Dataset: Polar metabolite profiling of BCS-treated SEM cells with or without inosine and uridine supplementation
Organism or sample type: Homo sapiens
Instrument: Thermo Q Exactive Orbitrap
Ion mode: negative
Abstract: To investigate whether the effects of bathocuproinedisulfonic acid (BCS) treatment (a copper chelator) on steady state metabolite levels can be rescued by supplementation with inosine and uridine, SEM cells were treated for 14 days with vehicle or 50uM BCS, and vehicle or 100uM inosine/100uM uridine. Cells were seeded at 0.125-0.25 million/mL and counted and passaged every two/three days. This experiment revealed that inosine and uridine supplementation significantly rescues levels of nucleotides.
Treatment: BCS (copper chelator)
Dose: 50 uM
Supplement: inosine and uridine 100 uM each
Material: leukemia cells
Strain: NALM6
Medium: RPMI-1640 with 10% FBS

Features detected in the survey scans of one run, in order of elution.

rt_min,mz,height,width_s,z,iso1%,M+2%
6.09,88.107,6.7e5,17,-,-,-
6.09,260.969,3.4e5,7,-,-,-
6.09,121.031,3.2e5,68,-,-,-
6.10,261.974,4.2e5,17,-,-,-
6.10,98.868,2.0e5,8,-,-,-
6.12,87.997,1.8e6,22,-,-,-
6.12,394.915,1.0e6,6,-,-,-
6.12,201.026,4.4e5,21,-,-,-
6.12,94.996,4.0e5,22,-,-,-
6.12,232.993,3.1e5,5,-,-,-
6.14,394.764,1.0e6,16,-,-,-
6.14,395.030,5.4e5,14,-,-,-
6.14,154.997,3.7e5,21,-,-,-
6.14,88.108,3.5e5,18,-,-,-
6.14,155.990,2.6e5,9,-,-,-
6.16,520.963,9.1e5,8,-,-,-
6.16,187.099,6.8e5,17,-,-,-
6.16,394.907,6.0e5,23,-,-,-
6.16,372.958,5.8e5,29,-,-,-
6.16,247.027,5.2e5,7,-,-,-
6.16,173.027,5.2e5,16,-,-,-
6.16,293.032,5.0e5,8,-,-,-
6.16,245.031,3.1e5,15,-,-,-
6.18,174.013,8.1e5,17,-,-,-
6.18,124.995,6.6e5,13,-,-,-
6.18,335.062,3.3e5,12,-,-,-
6.18,203.057,2.5e5,13,-,-,-
6.20,108.004,3.3e5,20,-,-,-
6.22,588.989,1.1e6,21,-,-,-
6.22,294.993,6.2e5,9,-,-,-
6.22,834.904,5.3e5,40,-,-,-
6.22,291.036,5.2e5,16,-,-,-
6.22,394.900,4.0e5,13,-,-,-
6.22,226.019,3.9e5,22,-,-,-
6.22,288.975,3.6e5,18,-,-,-
6.22,699.010,3.3e5,10,-,-,-
6.22,156.997,1.9e5,8,-,-,-
6.24,394.758,1.6e6,18,-,-,-
6.24,395.180,1.5e6,15,-,-,-
6.24,287.041,9.0e5,14,-,-,-
6.24,274.025,8.6e5,9,-,-,-
6.24,425.003,4.9e5,9,-,-,-
6.24,141.020,4.5e5,9,-,-,-
6.24,394.884,3.9e5,15,-,-,-
6.24,366.986,3.7e5,18,-,-,-
6.24,232.986,3.3e5,16,-,-,-
6.24,665.021,3.1e5,8,-,-,-
6.24,154.982,2.9e5,33,-,-,-
6.24,169.989,2.6e5,17,-,-,-
6.24,174.003,2.5e5,10,-,-,-
6.24,203.068,2.4e5,9,-,-,-
6.26,258.094,4.0e5,18,-,-,-
6.26,257.959,2.2e5,6,-,-,-
6.28,406.992,1.5e6,13,-,-,-
6.28,333.047,6.4e5,17,-,-,-
6.28,447.059,3.9e5,16,-,-,-
6.28,187.026,3.8e5,15,-,-,-
6.28,276.025,3.8e5,14,-,-,-
6.28,321.001,3.7e5,9,-,-,-
6.28,116.037,3.6e5,12,-,-,-
6.28,170.011,2.8e5,12,-,-,-
6.28,152.997,2.3e5,10,-,-,-
6.28,189.993,2.0e5,10,-,-,-
6.30,112.990,1.6e6,47,-,-,-
6.30,85.029,1.6e6,7,-,-,-
6.30,119.036,1.3e6,18,-,-,-
6.30,88.004,5.6e5,6,-,-,-
6.30,493.064,3.5e5,13,-,-,-
6.30,372.025,2.7e5,14,-,-,-
6.32,382.966,7.5e5,43,-,-,-
6.32,207.052,6.6e5,24,-,-,-
6.32,319.048,5.6e5,39,-,-,-
6.32,518.963,4.5e5,16,-,-,-
6.32,589.992,3.8e5,10,-,-,-
6.32,307.037,3.1e5,13,-,-,-
6.32,134.008,2.2e5,18,-,-,-
6.32,193.036,2.1e5,9,-,-,-
6.33,231.051,9.9e5,20,-,-,-
6.33,188.026,5.2e5,9,-,-,-
6.33,465.070,4.7e5,16,-,-,-
6.33,287.058,4.0e5,25,-,-,-
6.33,247.046,3.9e5,17,-,-,-
6.33,159.031,2.9e5,47,-,-,-
6.33,143.036,2.7e5,36,-,-,-
6.33,87.045,1.6e5,15,-,-,-
6.35,423.058,1.9e6,27,-,-,-
6.35,115.005,1.5e6,17,-,-,-
6.35,172.027,1.1e6,18,-,-,-
6.35,265.056,1.0e6,15,-,-,-
6.35,254.016,7.8e5,15,-,-,-
6.35,83.014,7.1e5,51,-,-,-
6.35,274.000,4.6e5,15,-,-,-
6.35,422.062,4.5e5,25,-,-,-
6.35,169.015,4.0e5,20,-,-,-
6.35,137.037,2.8e5,10,-,-,-
6.35,256.236,2.4e5,65,-,-,-
6.35,149.047,2.2e5,10,-,-,-
6.35,82.996,2.1e5,10,-,-,-
6.35,189.092,2.0e5,9,-,-,-
6.35,322.980,1.9e5,5,-,-,-
6.37,88.004,1.1e6,5,-,-,-
6.37,460.078,9.9e5,17,-,-,-
6.37,218.036,8.3e5,13,-,-,-
6.37,203.038,8.0e5,23,-,-,-
6.37,153.021,6.5e5,23,-,-,-
6.37,217.036,5.2e5,31,-,-,-
6.37,593.118,4.3e5,15,-,-,-
6.37,503.048,4.0e5,29,-,-,-
6.37,395.022,3.5e5,3,-,-,-
6.37,719.037,3.5e5,18,-,-,-
6.37,322.003,3.4e5,18,-,-,-
6.37,469.083,3.2e5,20,-,-,-
6.37,73.029,3.1e5,35,-,-,-
6.37,260.054,2.9e5,10,-,-,-
6.37,437.074,2.6e5,33,-,-,-
6.37,766.543,2.0e5,20,-,-,-
6.37,152.037,1.7e5,10,-,-,-
6.39,87.009,1.2e6,10,-,-,-
6.39,320.043,1.1e6,14,-,-,-
6.39,151.062,5.4e5,18,-,-,-
6.39,367.006,4.2e5,18,-,-,-
6.39,297.046,3.8e5,12,-,-,-
6.39,453.088,3.5e5,12,-,-,-
6.39,531.116,3.4e5,16,-,-,-
6.39,275.997,3.0e5,12,-,-,-
6.39,121.001,2.3e5,23,-,-,-
6.39,182.996,2.0e5,45,-,-,-
6.39,186.088,1.8e5,6,-,-,-
6.39,223.025,1.6e5,20,-,-,-
6.39,227.202,1.5e5,29,-,-,-
6.41,164.990,3.3e5,20,-,-,-
6.41,183.014,2.2e5,32,-,-,-
6.41,198.986,1.8e5,9,-,-,-
6.41,278.013,1.7e5,7,-,-,-
6.43,88.004,1.1e6,5,-,-,-
6.43,113.026,6.5e5,15,-,-,-
6.43,123.010,2.5e5,37,-,-,-
6.43,214.036,2.0e5,15,-,-,-
6.43,244.055,1.9e5,16,-,-,-
6.43,374.077,1.9e5,7,-,-,-
6.43,214.986,1.6e5,13,-,-,-
6.43,137.026,1.5e5,28,-,-,-
6.43,124.989,1.4e5,7,-,-,-
6.45,141.021,9.8e5,29,-,-,-
6.45,375.074,7.2e5,20,-,-,-
6.45,515.088,3.7e5,9,-,-,-
6.45,312.172,2.2e5,68,-,-,-
6.45,538.085,1.9e5,10,-,-,-
6.45,306.055,1.4e5,9,-,-,-
6.47,405.048,1.2e6,24,-,-,-
6.47,257.996,8.6e5,5,-,-,-
6.47,522.078,4.4e5,22,-,-,-
6.47,422.996,2.7e5,63,-,-,-
6.47,199.992,2.7e5,12,-,-,-
6.47,241.036,2.3e5,20,-,-,-
6.47,602.003,2.2e5,15,-,-,-
6.47,417.048,2.0e5,12,-,-,-
6.47,477.088,1.9e5,14,-,-,-
6.47,524.077,1.7e5,24,-,-,-
6.49,380.986,7.5e5,33,-,-,-
6.49,126.021,3.5e5,39,-,-,-
6.49,394.915,2.7e5,6,-,-,-
6.49,398.057,2.7e5,23,-,-,-
6.49,225.041,2.6e5,25,-,-,-
6.49,112.014,2.5e5,17,-,-,-
6.49,679.019,1.6e5,18,-,-,-
6.49,96.009,1.4e5,9,-,-,-
6.51,215.020,1.5e6,14,-,-,-
6.51,243.051,1.3e6,25,-,-,-
6.51,311.169,9.5e5,83,-,-,-
6.51,575.107,8.8e5,15,1,26,-
6.51,339.200,6.3e5,75,1,23,-
6.51,207.035,4.3e5,16,-,-,-
6.51,487.094,3.6e5,17,-,-,-
6.51,235.046,2.0e5,21,-,-,-
6.51,245.972,1.9e5,33,-,-,-
6.51,213.041,1.6e5,24,-,-,-
6.51,173.046,1.5e5,13,-,-,-
6.51,183.988,1.5e5,25,-,-,-
6.51,237.062,1.4e5,8,-,-,-
6.51,571.076,1.3e5,12,-,-,-
6.51,521.059,1.3e5,15,-,-,-
6.51,183.000,1.2e5,22,-,-,-
6.51,295.067,1.1e5,8,-,-,-
6.53,201.041,1.3e6,38,-,-,-
6.53,476.085,9.6e5,18,-,-,-
6.53,523.074,9.6e5,25,-,-,-
6.53,408.047,7.1e5,25,-,-,-
6.53,479.085,6.3e5,16,-,-,-
6.53,426.954,4.3e5,63,-,-,-
6.53,379.978,3.7e5,30,-,-,-
6.53,475.089,3.3e5,17,-,-,-
6.53,421.054,3.1e5,18,-,-,-
6.53,389.053,2.4e5,17,-,-,-
6.53,701.026,2.0e5,5,-,-,-
6.53,487.054,2.0e5,15,-,-,-
6.53,191.057,1.9e5,16,-,-,-
6.53,402.060,1.3e5,5,-,-,-
6.55,138.003,1.1e6,39,-,-,-
6.55,504.067,5.3e5,15,-,-,-
